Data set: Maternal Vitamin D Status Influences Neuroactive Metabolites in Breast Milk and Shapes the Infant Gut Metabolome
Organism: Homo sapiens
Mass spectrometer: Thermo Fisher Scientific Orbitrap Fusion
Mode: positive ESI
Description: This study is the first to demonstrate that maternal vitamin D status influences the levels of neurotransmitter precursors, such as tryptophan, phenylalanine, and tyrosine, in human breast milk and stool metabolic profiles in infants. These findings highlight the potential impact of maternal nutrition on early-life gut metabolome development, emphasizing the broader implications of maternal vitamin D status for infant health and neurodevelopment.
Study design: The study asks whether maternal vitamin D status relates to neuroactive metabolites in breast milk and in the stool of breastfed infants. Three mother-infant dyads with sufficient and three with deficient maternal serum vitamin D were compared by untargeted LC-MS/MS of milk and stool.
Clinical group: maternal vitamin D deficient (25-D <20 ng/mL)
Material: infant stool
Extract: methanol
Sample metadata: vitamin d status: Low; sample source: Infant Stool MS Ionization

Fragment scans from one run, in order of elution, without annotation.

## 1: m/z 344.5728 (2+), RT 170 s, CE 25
dominant [above 40% of base peak]: 274.0924 277.0007 292.1026 379.0327. intermediate [10-40%]: 121.0285 126.0549 167.0341 173.5412 173.5504 197.0445 198.9689 202.0777 214.0711 216.9797 232.0822 234.9902 279.0003 289.0008.

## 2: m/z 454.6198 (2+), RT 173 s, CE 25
dominant [above 40% of base peak]: 204.0866 277.0008 366.1402 397.0435 512.1981. intermediate [10-40%]: 138.0546 168.0652 173.5423 186.0760 202.0777 204.6360 268.6175 274.0930 279.0007 337.0221 381.5929 471.8258 524.0699.

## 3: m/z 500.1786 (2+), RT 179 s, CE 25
dominant [above 40% of base peak]: 204.0867 274.0924 366.1401. intermediate [10-40%]: 138.0549 167.0337 168.0657 186.0761 202.0777 275.0960 292.1028 329.1217 367.1442. minor [below 10%]: 150.9297 173.5416 252.6974 486.4425 548.5187 925.0020.

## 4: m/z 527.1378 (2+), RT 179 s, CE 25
dominant [above 40% of base peak]: 138.0549 168.0655 204.0867 274.0924 277.0007 292.1031 366.1401 420.0596. intermediate [10-40%]: 173.5495 186.0759 202.0777 233.9821 379.0334 396.0362 397.0439 527.1387 642.1305 657.2369.

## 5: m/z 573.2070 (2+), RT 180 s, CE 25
dominant [above 40% of base peak]: 204.0867 274.0926 366.1403. intermediate [10-40%]: 138.0548 145.0493 150.9342 168.0656 173.5467 186.0759 202.0777 275.0961 292.1035 329.1216 367.1430 495.1832 512.1997 657.2363 916.2637.

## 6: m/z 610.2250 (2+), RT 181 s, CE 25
dominant [above 40% of base peak]: 204.0867 366.1401. intermediate [10-40%]: 138.0549 168.0654 186.0760 202.0777 367.1429. minor [below 10%]: 126.0549 144.0653 150.9388 205.0900 252.4271 285.1145 332.7321 364.5988 541.4995 649.8455 853.3843.

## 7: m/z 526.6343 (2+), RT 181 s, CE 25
dominant [above 40% of base peak]: 138.0548 204.0867 274.0924 277.0007 292.1031 366.1400 397.0435 420.0593. intermediate [10-40%]: 168.0655 186.0761 337.0222 356.0818 379.0329 421.0616 437.1082 642.1347 657.2363 711.1549.

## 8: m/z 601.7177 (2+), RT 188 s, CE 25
dominant [above 40% of base peak]: 138.0549 204.0867 274.0921 366.1395. intermediate [10-40%]: 126.0550 168.0655 186.0760 292.1027 367.1429. minor [below 10%]: 144.0654 167.0342 197.0447 202.0777 205.0901 256.0815 275.0954 495.1815 546.2032.

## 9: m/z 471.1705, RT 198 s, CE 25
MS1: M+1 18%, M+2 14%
dominant [above 40% of base peak]: 127.0391 145.0496 202.0777. intermediate [10-40%]: 74.9575 85.0284 187.1593 272.1998 378.6584.

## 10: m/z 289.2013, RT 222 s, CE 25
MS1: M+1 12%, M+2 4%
dominant [above 40% of base peak]: 171.0141 202.0777. intermediate [10-40%]: 176.9577 186.0186 199.7945 213.0836 231.7651 239.1131.

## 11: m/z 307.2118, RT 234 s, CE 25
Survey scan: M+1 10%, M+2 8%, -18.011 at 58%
dominant [above 40% of base peak]: 171.0139 239.1128. intermediate [10-40%]: 155.0191 307.2117. minor [below 10%]: 145.9658 153.0038 172.0139 202.0777 207.9663 223.1181 240.1145 289.1986.

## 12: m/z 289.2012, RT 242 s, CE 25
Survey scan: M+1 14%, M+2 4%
dominant [above 40% of base peak]: 139.0054 150.9305 171.0139 202.0777. intermediate [10-40%]: 60.9599 116.0600 128.1214 134.1387 150.9421 150.9505 204.8575 227.2008 266.7027.
